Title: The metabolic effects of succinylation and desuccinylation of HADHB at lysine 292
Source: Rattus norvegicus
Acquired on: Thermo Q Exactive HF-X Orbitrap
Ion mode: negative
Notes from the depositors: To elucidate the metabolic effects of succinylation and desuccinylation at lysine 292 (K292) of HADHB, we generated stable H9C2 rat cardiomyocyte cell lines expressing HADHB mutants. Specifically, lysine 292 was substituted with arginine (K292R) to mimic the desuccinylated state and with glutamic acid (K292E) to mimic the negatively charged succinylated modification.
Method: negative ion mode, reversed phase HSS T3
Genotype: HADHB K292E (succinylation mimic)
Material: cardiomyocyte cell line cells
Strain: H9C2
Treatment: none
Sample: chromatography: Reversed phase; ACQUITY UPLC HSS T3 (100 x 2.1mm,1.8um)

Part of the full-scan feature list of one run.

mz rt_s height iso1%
96.976 18 4.5e5 -
85.028 20 9.5e5 -
121.038 21 5.6e5 -
83.024 27 4.6e6 4
94.980 32 5.2e5 -
162.838 35 2.2e6 -
176.980 35 1.2e6 -
164.835 35 6.7e5 -
184.885 35 1.0e6 -
374.986 35 4.6e5 -
178.972 36 5.7e6 -
314.979 37 3.1e6 -
171.027 37 3.1e6 -
396.982 37 2.5e6 -
447.035 37 2.1e6 -
143.990 37 1.9e6 -
283.027 37 1.5e6 -
157.011 37 1.3e6 -
154.995 37 8.9e5 -
478.985 38 5.4e6 -
280.978 38 3.2e6 -
444.982 38 2.8e6 -
526.988 38 2.5e6 -
642.991 38 1.3e6 -
158.938 38 1.3e6 -
365.030 38 1.2e6 -
362.981 38 3.9e6 -
813.018 39 4.6e6 -
291.007 39 2.7e6 -
76.255 39 2.5e6 -
96.755 39 2.2e6 -
209.003 39 1.7e6 -
117.256 39 1.6e6 -
76.257 39 1.4e6 -
96.759 39 1.4e6 -
117.261 39 1.1e6 -
373.009 40 2.7e6 -
127.996 40 2.3e6 -
155.032 40 1.7e6 -
391.107 40 1.7e6 -
82.002 40 6.9e5 -
145.097 41 2.7e6 -
198.975 42 4.1e6 -
135.048 42 3.8e6 -
439.719 44 3.6e6 -
370.750 44 3.3e6 -
498.676 44 3.1e6 -
702.536 44 2.9e6 -
344.778 44 2.9e6 -
334.795 44 2.7e6 -
310.797 44 1.8e6 -
274.793 44 5.5e6 -
660.550 44 5.1e6 -
515.641 44 4.5e6 -
398.729 44 4.5e6 -
392.755 44 4.3e6 -
346.773 44 3.5e6 -
369.748 44 3.2e6 -
405.716 44 3.1e6 -
456.686 44 3.1e6 -
402.736 44 2.8e6 -
366.756 44 2.7e6 -
639.548 44 2.6e6 -
551.611 44 2.6e6 -
520.650 44 2.6e6 -
455.688 44 2.4e6 -
508.625 44 2.3e6 -
790.429 44 2.3e6 -
535.645 44 2.0e6 -
168.857 45 6.1e6 -
810.397 45 5.9e6 -
166.860 45 5.8e6 -
228.813 45 5.7e6 -
506.624 45 5.7e6 -
462.643 45 5.7e6 -
620.545 45 5.5e6 -
368.753 45 5.2e6 -
618.549 45 5.2e6 -
792.425 45 5.2e6 -
520.605 45 5.0e6 -
448.669 45 4.9e6 -
346.729 45 4.8e6 -
580.556 45 4.6e6 -
498.639 45 4.4e6 -
516.604 45 4.4e6 -
404.686 45 4.2e6 -
812.395 45 4.2e6 -
602.588 45 4.2e6 -
494.654 45 4.1e6 -
552.607 45 4.0e6 -
543.626 45 4.0e6 -
566.582 45 4.0e6 -
390.707 45 3.8e6 -
493.652 45 3.8e6 -
428.707 45 3.6e6 -
516.643 45 3.3e6 -
836.418 45 3.3e6 -
546.624 45 3.3e6 -
631.568 45 3.2e6 -
642.580 45 3.1e6 -
510.619 45 2.9e6 -
604.588 45 2.9e6 -
616.548 45 2.8e6 -
495.650 45 2.7e6 -
521.633 45 2.5e6 -
778.459 45 2.5e6 -
568.578 45 2.2e6 -
609.574 45 2.2e6 -
603.584 45 2.1e6 -
776.458 45 1.9e6 -
726.491 45 1.8e6 -
441.715 45 1.8e6 -
343.900 45 1.6e6 -
458.652 46 6.0e6 -
518.602 46 5.6e6 -
332.750 46 5.1e6 -
487.663 46 5.0e6 -
156.877 46 5.0e6 -
556.595 46 4.8e6 -
542.631 46 4.7e6 -
508.668 46 3.9e6 -
288.816 46 3.9e6 -
112.895 46 3.8e6 -
398.696 46 3.7e6 -
522.638 46 3.6e6 -
286.819 46 3.4e6 -
406.730 46 3.0e6 -
412.963 46 2.9e6 -
353.009 46 2.9e6 -
588.617 46 2.8e6 -
410.966 46 2.7e6 -
348.772 46 2.3e6 -
480.696 46 2.3e6 -
492.653 46 2.2e6 -
407.714 46 1.9e6 -
429.703 46 1.9e6 -
400.720 46 1.6e6 -
181.038 46 1.0e6 -
426.710 46 5.8e6 -
404.733 46 5.8e6 -
485.666 46 5.2e6 -
399.726 46 4.8e6 -
446.716 46 4.7e6 -
397.730 46 4.7e6 -
448.714 46 4.4e6 -
573.604 46 3.8e6 -
206.001 46 3.7e6 -
502.675 46 2.8e6 -
396.729 46 2.7e6 -
456.653 46 2.3e6 -
355.005 46 2.1e6 -
154.061 46 2.1e6 -
174.087 46 2.0e6 -
401.858 46 1.9e6 -
299.880 46 1.8e6 -
357.839 46 1.8e6 -
340.769 46 1.4e6 -
199.036 47 5.3e6 -
600.602 47 2.9e6 -
283.944 47 2.9e6 -
611.144 47 2.7e6 -
168.027 47 2.3e6 -
239.924 47 2.2e6 -
399.752 47 1.9e6 -
341.903 47 1.9e6 -
328.059 48 5.4e6 -
582.641 48 5.0e6 -
306.822 48 4.4e6 -
472.694 48 4.3e6 -
464.723 48 4.1e6 -
386.016 48 4.0e6 -
302.065 48 3.5e6 -
472.741 48 3.3e6 -
482.695 48 2.7e6 -
279.039 48 2.6e6 -
229.048 48 2.5e6 -
281.054 48 1.8e6 -
285.942 48 1.7e6 -
562.636 48 1.5e6 -
408.762 49 6.1e6 -
406.763 49 4.7e6 -
608.680 49 4.1e6 -
430.810 49 4.1e6 -
151.062 49 3.8e6 -
410.763 49 3.5e6 -
174.029 49 3.5e6 -
376.846 49 3.1e6 -
366.778 49 3.0e6 -
296.838 49 2.8e6 -
354.799 49 2.4e6 -
188.045 49 1.9e6 -
250.842 49 1.6e6 -
130.050 49 1.4e6 -
258.913 49 6.0e6 -
318.885 49 5.5e6 -
308.819 49 5.2e6 -
200.972 49 4.5e6 -
137.130 49 4.1e6 -
396.894 49 3.3e6 -
550.715 49 3.0e6 -
374.827 49 3.0e6 -
115.039 49 2.9e6 -
610.674 49 2.7e6 -
572.764 49 2.6e6 -
522.683 49 2.5e6 -
260.910 49 2.2e6 -
434.805 49 2.2e6 -
454.853 49 2.1e6 -
340.915 49 2.1e6 -
422.737 49 1.9e6 -
282.958 49 1.6e6 -
590.654 49 1.5e6 -
320.860 49 1.0e6 -
223.019 50 6.1e6 -
490.765 50 6.0e6 -
171.027 50 5.5e6 -
280.978 50 5.4e6 -
316.872 50 5.0e6 -
142.019 50 4.4e6 -
340.935 50 4.2e6 -
548.723 50 4.2e6 -
492.759 50 3.5e6 -
514.809 50 3.5e6 -
398.893 50 3.4e6 -
376.826 50 3.4e6 -
318.867 50 3.3e6 -
310.817 50 2.9e6 -
332.864 50 2.4e6 -
322.856 50 2.3e6 -
204.940 50 2.2e6 -
388.824 50 1.7e6 -
424.739 50 1.7e6 -
262.899 50 1.7e6 -
409.716 50 1.5e6 -
252.857 50 1.1e6 -
296.869 50 9.7e5 -
524.681 51 4.5e6 -
497.679 51 2.4e6 -
368.776 51 2.1e6 -
318.935 51 2.1e6 -
434.783 51 1.9e6 -
264.896 51 1.6e6 -
834.435 51 1.5e6 -
206.938 51 1.3e6 -
510.719 51 1.3e6 -
606.684 52 3.6e6 -
296.886 52 2.8e6 -
818.457 52 2.4e6 -
564.625 52 2.0e6 -
394.797 52 1.1e6 -
430.728 52 9.5e5 -
96.959 52 4.7e6 -
364.780 52 3.0e6 -
546.624 52 2.6e6 -
508.717 52 2.3e6 -
662.540 52 2.3e6 -
820.446 52 2.0e6 -
455.688 52 1.9e6 -
719.499 52 1.8e6 -
438.722 52 1.6e6 -
516.643 52 1.6e6 -
538.659 52 1.4e6 -
252.839 52 1.4e6 -
126.997 52 1.2e6 -
117.018 53 4.1e6 -
515.647 53 3.9e6 -
542.632 53 3.7e6 -
602.590 53 3.3e6 -
794.428 53 2.9e6 -
495.653 53 2.0e6 -
796.415 53 1.9e6 -
702.536 53 1.9e6 -
520.643 53 1.8e6 -
574.607 53 1.8e6 -
474.737 53 1.7e6 -
798.421 53 1.6e6 -
552.719 53 1.5e6 -
367.752 53 1.3e6 -
96.987 54 4.8e6 -
644.578 54 3.4e6 -
572.609 54 3.0e6 -
646.568 54 2.5e6 -
457.684 54 2.2e6 -
516.605 54 1.9e6 -
503.632 54 1.7e6 -
470.745 54 1.7e6 -
580.643 54 1.5e6 -
530.702 54 1.5e6 -
603.584 54 1.4e6 -
266.821 54 1.4e6 -
500.672 54 1.3e6 -
462.691 54 1.3e6 -
92.933 55 4.8e6 -
792.425 55 2.0e6 -
189.988 55 1.7e6 -
346.727 55 1.6e6 -
520.599 55 2.1e6 -
450.712 55 1.8e6 -
580.553 55 1.5e6 -
464.690 55 1.1e6 -
343.901 55 1.0e6 -
340.935 57 5.1e6 -
514.809 57 3.3e6 -
456.850 57 3.1e6 -
512.813 57 1.9e6 -
320.934 57 1.0e6 -
143.034 57 9.5e5 -
176.009 58 5.6e6 -
255.232 58 5.2e6 -
239.076 58 4.9e6 -
203.020 58 4.8e6 -
260.976 58 4.5e6 -
112.051 58 3.7e6 -
171.027 58 2.9e6 -
171.102 58 2.6e6 -
113.023 58 2.2e6 -
141.979 58 2.1e6 -
171.138 58 2.0e6 -
103.039 58 1.8e6 -
205.017 58 1.8e6 -
161.993 58 1.7e6 -
130.050 58 1.2e6 -
157.086 58 1.2e6 -
104.034 58 5.9e6 -
140.011 58 5.4e6 -
168.042 58 5.0e6 -
183.962 58 3.6e6 -
242.079 58 3.6e6 -
181.037 58 2.5e6 -
280.035 58 2.4e6 -
355.006 58 2.1e6 -
126.002 58 2.1e6 -
127.050 58 2.0e6 -
220.031 58 1.6e6 -
79.956 58 1.5e6 -
241.922 58 1.5e6 -
299.879 58 1.3e6 -
131.034 58 1.2e6 -
292.072 58 1.1e6 -
130.061 59 5.3e6 -
357.049 59 4.6e6 -
243.966 59 4.4e6 -
206.001 59 4.4e6 -
158.846 59 4.0e6 -
174.087 59 3.2e6 -
335.068 59 3.1e6 -
244.022 59 3.1e6 -
277.033 59 3.0e6 -
287.985 59 2.7e6 -
131.082 59 2.6e6 -
415.007 59 2.5e6 -
217.048 59 1.8e6 -
221.984 59 1.7e6 -
480.113 59 1.4e6 -
128.977 59 1.3e6 -
170.901 60 6.0e6 -
225.985 60 5.3e6 -
266.004 60 4.7e6 -
450.758 60 4.2e6 -
448.762 60 3.1e6 -
166.038 60 2.1e6 -
256.876 60 2.1e6 -
452.756 60 2.1e6 -
172.898 60 2.1e6 -
394.797 60 2.1e6 -
258.056 60 2.0e6 -
227.982 60 1.9e6 -
345.944 60 1.8e6 -
138.913 60 1.7e6 -
228.861 60 1.7e6 -
406.776 60 1.6e6 -
161.841 60 1.3e6 -
166.833 60 1.2e6 -
406.730 60 1.2e6 -
278.858 60 9.0e5 -
250.860 61 6.0e6 -
135.029 61 6.0e6 -
136.917 61 4.5e6 -
216.881 61 3.8e6 -
288.816 61 3.3e6 -
252.857 61 2.4e6 -
201.801 61 2.3e6 -
348.819 61 2.2e6 -
334.795 61 1.5e6 -
336.839 61 1.5e6 -
290.861 61 1.5e6 -
290.813 61 1.4e6 -
350.816 61 1.3e6 -
216.915 61 1.2e6 -
97.219 61 1.2e6 -
150.879 61 1.1e6 -
386.762 61 4.5e6 -
252.904 61 3.3e6 -
344.777 61 2.2e6 -
348.772 61 1.8e6 -
174.839 61 1.6e6 -
408.774 61 1.3e6 -
534.742 61 1.3e6 -
466.734 61 1.2e6 -
254.901 61 1.1e6 -
